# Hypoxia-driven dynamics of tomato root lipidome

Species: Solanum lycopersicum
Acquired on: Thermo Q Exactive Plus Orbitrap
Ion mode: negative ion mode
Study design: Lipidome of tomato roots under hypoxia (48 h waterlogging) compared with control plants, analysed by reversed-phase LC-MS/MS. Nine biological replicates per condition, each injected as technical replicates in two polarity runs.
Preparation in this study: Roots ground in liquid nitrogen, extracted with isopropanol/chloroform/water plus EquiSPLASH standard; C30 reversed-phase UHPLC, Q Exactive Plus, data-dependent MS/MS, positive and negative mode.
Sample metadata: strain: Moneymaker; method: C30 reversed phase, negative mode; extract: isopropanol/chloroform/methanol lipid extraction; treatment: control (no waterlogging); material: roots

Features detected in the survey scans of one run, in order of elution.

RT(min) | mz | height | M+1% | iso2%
6.82 | 468.1434 | 6.8e4 | - | -
6.82 | 410.8428 | 6.7e4 | - | -
6.82 | 144.9587 | 6.6e4 | - | -
6.84 | 158.9085 | 7.1e4 | - | -
6.94 | 382.1769 | 9.2e4 | - | -
6.97 | 117.9178 | 4.6e5 | - | -
6.97 | 410.1770 | 7.6e4 | - | -
6.97 | 116.9313 | 5.6e4 | - | -
7.00 | 115.8783 | 1.0e5 | - | -
7.05 | 112.9801 | 1.2e5 | - | -
7.05 | 112.9448 | 1.1e5 | - | -
7.05 | 116.9238 | 6.6e4 | - | -
7.05 | 112.9977 | 5.4e4 | - | -
7.05 | 174.0846 | 5.2e4 | - | -
7.10 | 381.1740 | 3.2e5 | 21 | -
7.10 | 596.3938 | 1.1e5 | 34 | -
7.10 | 281.2487 | 1.1e5 | - | -
7.10 | 540.1488 | 7.4e4 | - | -
7.10 | 327.2543 | 7.3e4 | - | -
7.13 | 131.9144 | 2.7e5 | - | -
7.13 | 115.9607 | 8.3e4 | - | -
7.13 | 158.9817 | 7.6e4 | - | -
7.23 | 130.9278 | 2.9e5 | - | -
7.23 | 257.9086 | 1.9e5 | - | -
7.23 | 201.8585 | 1.8e5 | - | -
7.23 | 781.4747 | 9.6e4 | 43 | -
7.23 | 213.9181 | 9.5e4 | - | -
7.23 | 116.9237 | 7.1e4 | - | -
7.26 | 499.3643 | 5.0e5 | 31 | 8
7.26 | 173.9254 | 3.9e5 | - | -
7.26 | 204.8820 | 5.8e4 | - | -
7.28 | 670.4458 | 1.0e5 | 34 | -
7.28 | 566.3465 | 9.7e4 | 32 | -
7.28 | 241.9135 | 5.6e4 | - | -
7.28 | 452.2783 | 5.2e4 | - | -
7.31 | 856.5346 | 7.0e4 | 57 | -
7.34 | 508.3408 | 5.2e5 | 26 | -
7.34 | 115.9151 | 1.3e5 | - | -
7.34 | 115.9596 | 1.1e5 | - | -
7.34 | 127.0389 | 8.6e4 | - | -
